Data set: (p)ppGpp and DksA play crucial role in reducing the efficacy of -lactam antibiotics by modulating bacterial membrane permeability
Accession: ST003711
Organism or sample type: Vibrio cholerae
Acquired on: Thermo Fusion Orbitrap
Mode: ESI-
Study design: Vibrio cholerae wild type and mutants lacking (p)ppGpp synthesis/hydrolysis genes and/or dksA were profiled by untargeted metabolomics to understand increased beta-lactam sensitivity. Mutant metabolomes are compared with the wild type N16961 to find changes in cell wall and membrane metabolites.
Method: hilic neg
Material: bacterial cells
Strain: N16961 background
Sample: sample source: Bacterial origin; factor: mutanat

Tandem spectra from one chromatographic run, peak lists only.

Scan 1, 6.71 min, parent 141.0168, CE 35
tall (>50%): [59.0135]

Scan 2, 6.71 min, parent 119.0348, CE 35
tall (>50%): [59.0135]

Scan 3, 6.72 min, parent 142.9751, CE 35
tall (>50%): [59.0135]
short (<15%): [60.0167, 78.9585, 80.9163]

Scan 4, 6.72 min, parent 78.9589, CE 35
tall (>50%): [78.9587]
short (<15%): [52.9155, 53.1764, 55.9270, 61.1914, 73.3368, 77.1817]

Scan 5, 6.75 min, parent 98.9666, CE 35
tall (>50%): [60.9928]
medium (15-50%): [50.0754, 59.0133, 78.9587, 80.9629]
short (<15%): [84.9546]

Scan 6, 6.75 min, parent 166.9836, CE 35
tall (>50%): [138.9520, 148.9727, 166.9834]
medium (15-50%): [120.9419]

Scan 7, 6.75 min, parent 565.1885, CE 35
tall (>50%): [101.0240, 161.0449]
medium (15-50%): [71.0134, 73.0291, 78.9586, 426.4299, 447.2634, 484.4327]

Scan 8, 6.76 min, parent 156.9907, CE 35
tall (>50%): [59.0135]

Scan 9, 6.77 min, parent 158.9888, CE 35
tall (>50%): [59.0135]
short (<15%): [60.0168, 61.0176]

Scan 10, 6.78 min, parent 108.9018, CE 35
tall (>50%): [55.5499, 56.0101, 69.2409, 69.7730, 72.2589, 72.8563, 81.3307, 82.7472, 95.7594, 98.1000, 105.3962]

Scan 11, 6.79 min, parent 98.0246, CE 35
tall (>50%): [78.9587]
short (<15%): [55.2948, 75.6471, 76.1738, 84.4199]

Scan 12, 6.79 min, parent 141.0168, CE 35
tall (>50%): [59.0135]

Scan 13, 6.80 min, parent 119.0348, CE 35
tall (>50%): [59.0135]

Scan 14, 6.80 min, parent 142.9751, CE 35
tall (>50%): [59.0135]
short (<15%): [78.9586, 80.9163]

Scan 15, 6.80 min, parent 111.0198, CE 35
tall (>50%): [111.0197]
medium (15-50%): [55.5811, 60.4760, 64.4502, 69.1919, 86.3438, 90.2947]
short (<15%): [53.7690, 54.4539]

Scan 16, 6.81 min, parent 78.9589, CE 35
tall (>50%): [78.9587]
short (<15%): [54.2076, 60.4719, 64.6041, 67.7892, 70.8686]

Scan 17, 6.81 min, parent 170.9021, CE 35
tall (>50%): [78.9587]
medium (15-50%): [96.9694]
short (<15%): [97.1334]

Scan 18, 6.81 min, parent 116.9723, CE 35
tall (>50%): [59.0133, 73.0291, 99.9252]
medium (15-50%): [96.9503]

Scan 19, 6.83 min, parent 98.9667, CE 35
tall (>50%): [59.0134, 60.9926]
medium (15-50%): [67.9427, 80.9627, 92.9923]

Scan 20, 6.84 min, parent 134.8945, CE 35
tall (>50%): [134.8942]
medium (15-50%): [58.9243, 59.0133, 92.0251, 99.9253]
short (<15%): [71.0532, 96.1320]

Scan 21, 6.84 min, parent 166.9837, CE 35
tall (>50%): [138.9521, 148.9725, 166.9832]
medium (15-50%): [90.8790, 100.9008, 120.9413, 161.9248]

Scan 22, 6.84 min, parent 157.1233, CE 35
tall (>50%): [59.0135]

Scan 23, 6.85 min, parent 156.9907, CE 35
tall (>50%): [59.0135]

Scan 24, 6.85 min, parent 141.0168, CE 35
tall (>50%): [59.0135]

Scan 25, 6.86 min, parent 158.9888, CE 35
tall (>50%): [59.0135]
short (<15%): [60.0169, 61.0177]

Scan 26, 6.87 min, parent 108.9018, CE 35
tall (>50%): [54.5043, 57.9847, 62.8158, 76.1852, 100.2398]

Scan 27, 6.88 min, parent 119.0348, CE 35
tall (>50%): [59.0135]

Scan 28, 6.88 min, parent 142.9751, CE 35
tall (>50%): [59.0135]
short (<15%): [60.0167, 61.0176, 78.9585, 80.9163]

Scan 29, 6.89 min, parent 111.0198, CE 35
tall (>50%): [111.0196]
medium (15-50%): [52.5638, 62.0654, 75.9604, 77.5503, 86.1367, 105.7736]

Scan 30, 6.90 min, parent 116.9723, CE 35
tall (>50%): [59.0134, 73.0290, 99.9253]
medium (15-50%): [70.9913, 75.0081, 80.0170]

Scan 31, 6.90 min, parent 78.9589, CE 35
tall (>50%): [78.9587]
medium (15-50%): [61.8340, 68.7392, 70.7915, 72.5658]
short (<15%): [66.5407, 68.9145, 71.6065]

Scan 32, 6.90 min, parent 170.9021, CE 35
tall (>50%): [78.9587, 96.9693]
short (<15%): [63.0674, 82.0555, 127.1127]

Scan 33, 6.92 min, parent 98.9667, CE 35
tall (>50%): [60.9927]
medium (15-50%): [58.6371, 59.0134, 60.6636, 64.6664, 68.8293, 69.3245, 80.9629]

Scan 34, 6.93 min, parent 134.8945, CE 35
tall (>50%): [134.8943]
medium (15-50%): [59.0133, 65.0141, 92.0250, 99.9252]

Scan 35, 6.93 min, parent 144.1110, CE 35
tall (>50%): [61.9879, 99.9254, 144.1103]
medium (15-50%): [51.6987, 97.8036, 123.1804]

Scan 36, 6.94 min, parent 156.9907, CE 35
tall (>50%): [59.0135]

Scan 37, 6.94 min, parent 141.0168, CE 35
tall (>50%): [59.0135]

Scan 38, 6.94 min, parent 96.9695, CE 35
tall (>50%): [78.9587]
short (<15%): [60.9927, 96.9692]

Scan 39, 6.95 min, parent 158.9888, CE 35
tall (>50%): [59.0135]
short (<15%): [60.0169, 61.0177]

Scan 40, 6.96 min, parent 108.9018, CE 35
tall (>50%): [51.0444, 57.0284, 107.1149]
